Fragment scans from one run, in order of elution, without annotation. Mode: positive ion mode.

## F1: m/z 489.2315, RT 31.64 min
95.084 55
97.100 64
109.100 46
111.115 31
121.100 23
123.115 28
147.115 23
205.971 23
206.979 33
222.974 718
223.975 80
224.976 80
263.233 50
279.228 31
485.200 109
486.201 192
487.214 511
489.229 999

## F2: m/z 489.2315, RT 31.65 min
263.233 47
445.429 58
446.371 34
469.212 34
470.350 60
471.327 61
485.231 75
486.214 179
487.232 919
489.224 999

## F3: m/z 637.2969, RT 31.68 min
184.070 69
329.238 34
330.241 40
337.019 69
393.081 162
469.111 47
525.172 392
581.234 999
637.296 184

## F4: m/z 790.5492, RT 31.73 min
184.076 172
185.040 42
591.347 34
605.603 999
649.571 49
650.525 98
697.398 39
731.467 642
744.547 34
747.584 53
748.550 57
772.588 183
773.582 102

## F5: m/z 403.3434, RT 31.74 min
175.112 40
176.058 57
216.242 35
220.239 34
254.253 33
255.261 30
258.250 42
259.160 31
272.180 35
273.285 35
343.276 37
357.367 55
365.346 62
366.357 244
367.327 579
383.374 39
384.356 459
385.357 999
403.345 332

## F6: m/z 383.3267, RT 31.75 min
110.052 60
148.173 89
161.145 54
175.006 48
176.110 69
179.175 53
189.027 68
190.015 86
193.217 37
199.192 42
201.091 55
211.202 37
213.209 50
226.231 81
229.152 79
240.258 132
242.099 74
244.081 110
246.100 71
257.217 65
258.304 52
259.078 35
269.084 61
271.248 115
291.209 72
305.066 149
323.302 343
337.293 57
341.173 192
342.239 340
355.687 59
365.177 999
366.295 266
373.872 162

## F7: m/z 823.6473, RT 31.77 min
184.114 36
423.331 999
539.381 113
618.771 31
638.537 46
726.113 36
731.644 32
735.059 35
741.750 38
763.445 50
764.651 331
780.772 38
781.498 115
787.712 52
805.361 180
806.363 123
807.181 41

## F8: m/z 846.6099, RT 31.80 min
184.074 149
359.260 31
504.520 57
556.480 38
572.369 36
604.130 84
608.599 44
645.627 32
661.677 999
664.467 32
705.630 31
722.888 38
725.169 41
728.852 75
748.761 107
774.638 31
786.508 52
787.614 487
790.635 32
802.702 51
804.552 30
810.676 90
814.628 58
822.749 48
826.173 35
828.570 745
829.472 218
831.293 34
837.905 34
843.431 33

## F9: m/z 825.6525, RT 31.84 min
184.037 264
423.397 418
424.372 884
425.422 505
426.667 57
539.029 41
539.718 46
541.217 136
565.648 63
575.523 64
618.780 55
637.636 48
640.575 246
642.750 60
684.809 56
689.083 100
705.413 81
706.150 44
709.249 44
727.824 61
732.065 41
733.500 47
738.776 64
743.052 54
765.675 279
766.621 999
767.649 129
783.418 67
784.270 120
789.578 62
795.661 75
804.410 59
807.648 598
808.622 83
816.508 102
817.304 58

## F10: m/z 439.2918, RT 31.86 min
231.016 35
233.127 102
243.239 40
251.149 40
253.177 33
267.329 43
324.873 80
327.104 66
341.363 38
359.420 50
364.419 53
365.253 54
379.363 74
380.667 43
383.250 91
395.299 44
396.207 35
403.318 108
417.759 32
421.341 999
422.414 124
430.295 97

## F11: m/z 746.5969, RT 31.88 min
183.983 999
185.010 78
463.257 66
606.680 45
649.671 31
688.423 50
729.424 136
730.327 36

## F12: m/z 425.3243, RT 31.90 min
125.111 33
173.061 36
199.093 61
215.031 35
217.147 33
239.220 41
271.303 41
275.336 32
295.298 53
313.228 94
327.224 155
330.338 32
347.215 45
365.073 234
366.284 235
367.218 57
368.157 58
369.252 200
379.332 40
381.338 65
383.272 88
384.216 999
389.134 40
397.359 35
407.341 626
408.304 136
416.297 34

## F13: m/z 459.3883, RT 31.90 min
95.084 47
100.090 33
103.968 30
109.100 56
116.974 97
117.068 53
132.005 60
134.000 468
134.984 180
136.930 75
138.990 61
145.974 34
158.000 313
173.031 36
175.026 999
176.021 60
184.071 40
192.955 75
197.876 36
210.965 49
226.144 32
227.922 60
267.128 35
291.073 63
316.898 141
339.283 50
346.359 35
347.136 154
365.092 32
400.260 51
400.992 79
401.242 49
403.196 209
420.847 37
428.947 33

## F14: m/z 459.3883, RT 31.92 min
120.958 52
158.059 47
173.008 73
174.995 567
188.003 84
249.103 52
263.279 132
267.287 85
285.198 137
311.263 76
312.245 50
321.241 56
327.294 62
333.320 92
343.208 73
354.169 53
361.399 57
363.348 62
379.323 58
385.156 48
399.242 490
400.405 287
401.096 420
402.327 190
403.231 999
404.244 150
414.391 77
417.253 246
423.004 120
429.214 110
441.357 908
442.396 379
443.291 65
445.429 183
449.802 136
451.006 196

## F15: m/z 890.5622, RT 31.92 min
184.071 30
222.973 40
223.975 62
487.215 54
488.216 173
489.230 287
490.232 999

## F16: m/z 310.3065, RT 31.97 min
111.083 32
226.288 43
275.240 622
293.284 999

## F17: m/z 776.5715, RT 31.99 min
184.044 999
185.093 185
265.195 54
326.243 44
363.441 41
392.123 70
462.793 33
472.967 49
491.355 87
512.392 38
522.413 39
591.653 785
596.486 42
600.680 55
608.788 48
614.622 49
617.712 106
647.204 70
648.375 136
653.326 81
655.158 55
672.800 57
678.823 56
704.443 87
715.122 42
716.720 88
717.453 110
718.115 49
729.892 46
745.523 50
758.672 522
759.656 102

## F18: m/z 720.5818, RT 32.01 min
183.996 999
435.883 35
476.310 32
622.547 59
635.572 35
662.270 40
664.393 73
674.680 32
701.817 52
702.566 211
703.336 38

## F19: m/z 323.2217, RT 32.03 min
153.006 80
163.214 44
165.193 75
167.076 63
179.145 105
193.118 51
196.979 34
199.213 62
203.122 31
210.918 205
219.089 53
225.078 56
227.189 46
231.171 33
235.157 52
239.105 72
245.165 67
253.257 55
261.216 43
263.154 147
265.191 123
273.234 46
276.099 32
277.313 91
281.149 152
281.978 33
287.260 86
288.286 38
291.315 175
295.160 35
305.198 999
306.200 83
314.176 79

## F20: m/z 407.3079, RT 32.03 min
95.085 37
97.100 12
106.960 22
108.976 46
109.100 38
111.115 126
121.099 20
123.080 11
123.115 21
123.969 10
133.101 11
135.115 17
136.971 282
137.130 11
139.962 15
140.958 31
149.130 16
155.009 19
156.972 29
157.062 10
157.973 20
158.969 55
164.966 15
182.976 19
222.807 11
239.042 15
271.173 10
300.071 11
323.219 32
345.174 20
345.260 14
346.174 12
351.033 64
389.205 19
389.376 15
407.308 999

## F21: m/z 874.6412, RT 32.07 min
184.055 61
689.655 999
690.393 49
787.454 60
788.462 62
794.497 30
814.550 43
815.778 123
830.449 50
856.619 306
857.376 31
858.214 32
866.355 48
874.647 261

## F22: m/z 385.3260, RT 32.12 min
93.069 63
95.084 225
97.064 85
97.100 176
107.084 123
109.100 242
111.115 119
121.100 334
123.115 167
135.115 325
137.130 69
145.099 62
147.115 88
149.130 282
159.115 219
161.130 149
163.146 84
173.129 79
177.125 100
177.161 70
187.146 52
191.177 64
193.193 54
205.191 75
213.160 64
219.208 110
227.176 63
233.224 77
241.191 52
255.208 143
273.218 62
275.269 385
293.279 407
294.949 79
324.321 489
367.333 999

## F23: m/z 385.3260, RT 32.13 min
219.255 34
255.294 36
275.240 70
293.224 355
311.221 164
324.395 63
344.271 99
367.275 999
367.940 43

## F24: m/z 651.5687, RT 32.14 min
95.085 58
97.973 35
100.055 33
107.084 40
109.100 49
117.068 58
123.115 56
166.810 40
184.070 925
185.073 116
299.280 38
307.243 243
308.927 154
324.919 63
325.253 447
343.264 617
344.262 50
361.275 166
366.967 178
367.275 415
367.710 42
384.288 120
385.234 48
385.287 999
403.297 143
558.132 38
609.528 51
614.502 47
627.524 47

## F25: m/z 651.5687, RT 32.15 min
184.124 67
283.122 65
335.183 33
345.089 78
367.206 472
397.336 30
421.467 31
445.399 32
477.479 47
479.341 43
505.437 155
553.509 54
564.949 39
573.443 40
591.529 999
595.438 93
607.260 44
609.538 86
613.615 80
633.404 388
634.468 59

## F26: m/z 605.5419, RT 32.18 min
93.069 14
95.084 121
97.100 78
104.106 70
105.109 14
107.084 14
109.100 88
111.115 46
121.099 49
123.115 56
125.131 15
135.115 53
137.130 26
139.110 6
149.130 34
151.146 16
153.126 8
163.146 14
165.161 16
179.176 7
184.071 145
185.074 32
247.238 33
249.253 12
265.249 120
267.265 52
518.319 10
587.416 21
605.542 999

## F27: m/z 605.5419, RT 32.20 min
149.034 66
153.001 53
165.091 62
184.084 123
185.029 55
237.172 57
247.300 103
249.231 50
251.126 47
265.275 732
267.306 208
284.133 51
321.070 164
323.282 65
343.300 58
359.182 53
405.217 49
437.752 48
475.361 49
485.122 72
487.274 75
499.576 64
500.419 138
531.594 139
532.295 48
545.292 126
547.340 69
551.527 51
552.406 45
562.883 80
569.500 105
570.250 46
575.290 47
578.218 60
587.438 999
588.419 62

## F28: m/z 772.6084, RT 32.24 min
184.063 341
341.387 53
353.179 31
713.014 80
713.704 165
754.665 79
755.607 999

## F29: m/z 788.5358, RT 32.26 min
184.015 999
185.119 58
420.673 58
460.354 52
478.417 44
489.509 36
504.940 51
532.537 45
585.602 49
603.649 395
605.518 44
608.547 42
616.593 36
647.425 107
650.515 41
687.053 51
689.615 62
690.846 89
701.382 36
714.468 32
726.641 52
729.482 485
746.659 66
752.625 116
767.022 34
770.652 352
771.579 185

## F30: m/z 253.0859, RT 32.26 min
94.128 38
95.084 175
97.100 106
108.925 999
109.100 147
116.966 792
123.115 144
126.935 143
132.961 302
137.130 61
138.991 81
150.954 196
162.911 45
165.124 46
168.982 921
179.142 46
181.020 42
193.000 142
194.079 48
195.033 589
195.096 53
196.166 77
207.133 55
211.028 42
211.146 52
213.846 55
229.920 597
235.080 40
235.103 38
235.142 74
235.162 74
235.178 43
236.196 42
239.916 190

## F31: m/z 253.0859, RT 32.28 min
59.050 271
97.122 32
125.116 36
151.079 33
169.028 62
174.961 63
177.063 87
189.182 35
193.046 315
195.066 999
197.115 70
207.131 115
211.004 603
217.094 65
225.158 50
235.120 750
236.103 127

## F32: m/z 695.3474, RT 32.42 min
104.991 38
184.070 352
185.075 52
283.142 140
329.238 999
330.241 123
355.198 229
411.030 52
413.264 38
429.040 87
441.772 31
637.330 257

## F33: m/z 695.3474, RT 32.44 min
184.060 47
329.314 215
411.144 47
597.584 51
610.340 39
635.463 142
636.783 100
637.416 999
652.592 31
659.189 37
677.244 154
678.385 105

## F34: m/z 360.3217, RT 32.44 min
91.053 68
95.084 33
105.069 971
119.084 89
122.095 999
229.920 74
231.919 37
268.296 103
320.850 212
330.845 48
360.323 749

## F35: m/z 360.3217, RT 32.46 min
105.094 528
109.135 57
119.113 69
122.069 999
145.067 79
149.076 121
161.099 71
163.082 61
169.095 106
173.049 91
175.130 215
187.104 72
201.172 95
211.221 91
215.084 153
221.122 100
223.123 110
227.201 81
229.135 63
233.182 61
241.138 132
248.207 62
259.150 58
261.186 61
267.179 95
269.186 166
273.220 137
283.254 59
293.247 210
297.250 68
301.217 66
311.166 229
325.158 98
328.083 65
342.183 443
343.263 765

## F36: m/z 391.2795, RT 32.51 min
71.078 99
113.035 435
148.962 432
166.914 87
233.060 42
261.034 999
279.060 563

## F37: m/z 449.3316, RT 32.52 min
109.057 77
163.142 35
168.059 36
235.136 34
239.030 34
244.151 31
265.235 39
277.173 94
279.108 36
285.042 36
289.189 38
291.064 43
292.309 36
309.135 78
336.030 50
339.244 69
342.293 52
347.124 43
364.129 39
365.109 105
375.312 119
387.789 82
389.375 669
393.184 254
396.229 61
403.300 136
404.201 64
405.258 91
406.125 82
407.203 125
413.192 49
414.248 36
417.094 91
431.419 999
432.344 102
433.037 134

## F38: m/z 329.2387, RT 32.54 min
137.090 41
174.965 48
177.108 102
182.180 35
183.037 37
203.128 82
209.185 214
217.156 101
227.151 30
245.299 36
251.013 424
253.008 999
255.164 145
269.175 60
270.060 39
271.128 44
272.271 35
273.246 48
284.198 52
286.261 34
293.243 52
294.089 40
297.171 33
301.165 83
311.239 467
312.276 53

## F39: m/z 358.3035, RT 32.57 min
115.037 40
211.909 39
227.922 194
229.920 384
237.918 61
239.916 77
267.963 91
269.962 169
278.809 140
288.806 41
300.841 31
316.854 30
317.856 39
318.852 999
328.847 228
358.304 280

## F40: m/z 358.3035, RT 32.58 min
95.110 37
115.101 217
116.112 59
133.151 72
134.041 36
183.160 39
200.134 64
214.109 31
228.168 184
229.259 52
245.243 162
246.138 523
251.177 42
255.099 48
257.275 88
266.289 44
273.111 66
280.202 41
282.342 39
284.016 34
285.196 44
286.212 88
298.273 146
299.034 58
300.080 74
302.280 52
312.272 216
313.239 195
316.123 95
317.003 37
326.265 85
340.239 785
341.095 999

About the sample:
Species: Homo sapiens
Mass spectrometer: LTQ Orbitrap Velos
Method: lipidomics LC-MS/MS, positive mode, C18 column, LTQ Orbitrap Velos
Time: 0 h
Material: cultured lung cells, lipid extract
Treatment: mock infection
Extract: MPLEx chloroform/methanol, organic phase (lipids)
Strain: Calu-3
Dataset: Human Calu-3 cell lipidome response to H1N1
